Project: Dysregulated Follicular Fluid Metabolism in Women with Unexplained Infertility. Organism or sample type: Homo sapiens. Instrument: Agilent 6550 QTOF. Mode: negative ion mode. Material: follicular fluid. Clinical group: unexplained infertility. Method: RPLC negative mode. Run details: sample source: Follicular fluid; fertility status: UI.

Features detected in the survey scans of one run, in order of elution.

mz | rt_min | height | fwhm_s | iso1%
166.9882 | 17.40 | 2.0e3 | 20 | -
138.9521 | 17.40 | 1.5e3 | 9 | -
246.9624 | 17.40 | 1.3e3 | 18 | -
262.8515 | 17.40 | 1.1e3 | 33 | -
147.9829 | 17.40 | 6.7e2 | 10 | -
252.8955 | 17.40 | 6.2e2 | 8 | -
192.8842 | 17.40 | 6.2e2 | 12 | -
171.0144 | 17.40 | 5.6e2 | 42 | -
284.2628 | 17.40 | 4.8e2 | 14 | -
256.2304 | 17.40 | 4.0e2 | 13 | -
276.8688 | 17.40 | 3.8e2 | 12 | -
214.8491 | 17.40 | 3.6e2 | 16 | -
261.8518 | 17.40 | 3.5e2 | 19 | -
146.0209 | 17.40 | 3.3e2 | 14 | -
152.9743 | 17.44 | 5.5e3 | 30 | -
140.9487 | 17.44 | 3.4e3 | 21 | -
200.9575 | 17.44 | 3.3e3 | 24 | -
210.9437 | 17.44 | 1.7e3 | 30 | -
124.9777 | 17.44 | 1.5e3 | 16 | -
168.9842 | 17.44 | 1.4e3 | 11 | -
236.9299 | 17.44 | 1.3e3 | 19 | -
212.9504 | 17.44 | 8.9e2 | 18 | -
126.9512 | 17.44 | 5.9e2 | 25 | -
346.8859 | 17.44 | 5.7e2 | 7 | -
148.8882 | 17.44 | 5.6e2 | 16 | -
264.9827 | 17.44 | 4.6e2 | 9 | -
298.8272 | 17.44 | 4.0e2 | 24 | -
126.9751 | 17.44 | 3.9e2 | 9 | -
193.9875 | 17.44 | 3.7e2 | 10 | -
155.9559 | 17.44 | 3.4e2 | 10 | -
170.9406 | 17.46 | 4.9e3 | 30 | -
168.9445 | 17.46 | 4.6e3 | 26 | -
132.9173 | 17.46 | 4.1e3 | 31 | -
144.9423 | 17.46 | 2.2e3 | 26 | -
130.9209 | 17.46 | 1.8e3 | 24 | -
186.9108 | 17.46 | 9.3e2 | 32 | -
264.8487 | 17.46 | 8.3e2 | 20 | -
278.8841 | 17.46 | 6.2e2 | 7 | -
106.9869 | 17.46 | 6.1e2 | 21 | -
178.9034 | 17.46 | 5.9e2 | 17 | -
